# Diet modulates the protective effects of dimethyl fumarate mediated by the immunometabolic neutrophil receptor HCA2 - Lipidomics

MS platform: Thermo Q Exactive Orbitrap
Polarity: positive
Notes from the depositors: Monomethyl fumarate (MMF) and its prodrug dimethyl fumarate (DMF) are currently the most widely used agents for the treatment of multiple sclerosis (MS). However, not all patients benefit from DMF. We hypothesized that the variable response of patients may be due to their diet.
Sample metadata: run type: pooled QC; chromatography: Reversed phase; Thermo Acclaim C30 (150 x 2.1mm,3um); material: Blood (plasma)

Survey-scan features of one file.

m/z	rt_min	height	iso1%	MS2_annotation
888.838	21.64	5.3e6	74	C57H110NO5+
932.865	21.68	3.0e7	63	TG 56:2, C59H110O6 [M+NH4]+
1303.205	21.68	1.4e7	96
1334.174	21.68	6.6e6	90
565.555	21.68	6.6e6	40
685.589	21.68	6.1e6	49
906.849	21.73	3.1e7	64	TG 54:1, C57H108O6 [M+NH4]+
958.880	21.73	2.6e7	67	TG 58:3, C61H112O6 [M+NH4]+
880.834	21.73	1.5e7	62	TG 52:0, C55H106O6 [M+NH4]+
911.804	21.73	6.0e6	-
937.820	21.73	5.4e6	57
984.896	21.78	7.2e6	70	TG 60:4, C63H114O6 [M+NH4]+
1338.274	21.82	8.6e7	96
1352.292	21.82	5.5e6	96
1326.279	21.87	5.9e8	98
1333.321	21.87	5.3e8	94
675.677	21.87	1.9e8	49
1983.930	21.87	8.4e7	147
1331.232	21.87	6.8e7	97
1026.995	21.87	5.3e7	77
680.632	21.87	5.0e7	50
1325.273	21.87	3.9e7	-
1988.870	21.87	3.3e7	138
1309.253	21.87	2.6e7	92
674.671	21.87	1.3e7	-
1337.266	21.87	7.1e6	-
369.351	21.89	6.7e8	30	C27H45+
1319.237	21.89	2.3e8	99
668.634	21.89	1.6e8	48
1976.882	21.89	6.8e7	145
1019.951	21.89	4.2e7	84
673.589	21.89	3.4e7	48
1324.190	21.89	2.4e7	106
1981.824	21.89	2.4e7	125
1969.832	21.89	1.9e7	147
1302.209	21.89	9.9e6	-
1974.782	21.89	5.7e6	123
1300.263	21.94	1.3e8	96
1293.221	21.94	1.3e8	95
1950.873	21.94	3.2e7	155
1958.924	21.94	2.2e7	82
1955.812	21.94	1.8e7	138
1943.817	21.94	1.7e7	149
1957.920	21.94	1.1e7	-
1962.859	21.94	1.1e7	129
1276.194	21.94	1.0e7	97
1283.236	21.94	1.0e7	91
1299.258	21.94	9.0e6	-
890.853	21.94	7.4e6	62
593.586	21.94	5.4e6	43
1267.205	21.98	4.2e7	94
1305.219	21.98	2.2e7	93
1298.176	21.98	2.1e7	101
642.618	21.98	1.6e7	45
1917.802	21.98	1.6e7	153
1924.856	21.98	1.3e7	160
934.880	21.98	1.0e7	73
1922.754	21.98	1.0e7	143
1929.799	21.98	1.0e7	137
1891.787	21.98	9.3e6	143
1948.766	21.98	8.9e6	125
1250.178	21.98	7.6e6	101
1272.161	22.03	1.3e7	96
960.896	22.03	1.2e7	69	TG 58:2, C61H114O6 [M+NH4]+
986.912	22.03	8.5e6	67	TG 60:3, C63H116O6 [M+NH4]+
908.865	22.03	8.1e6	58	TG 54:0, C57H110O6 [M+NH4]+
1896.741	22.03	5.9e6	145
1328.229	22.32	8.0e6	99
1323.275	22.32	5.4e6	96
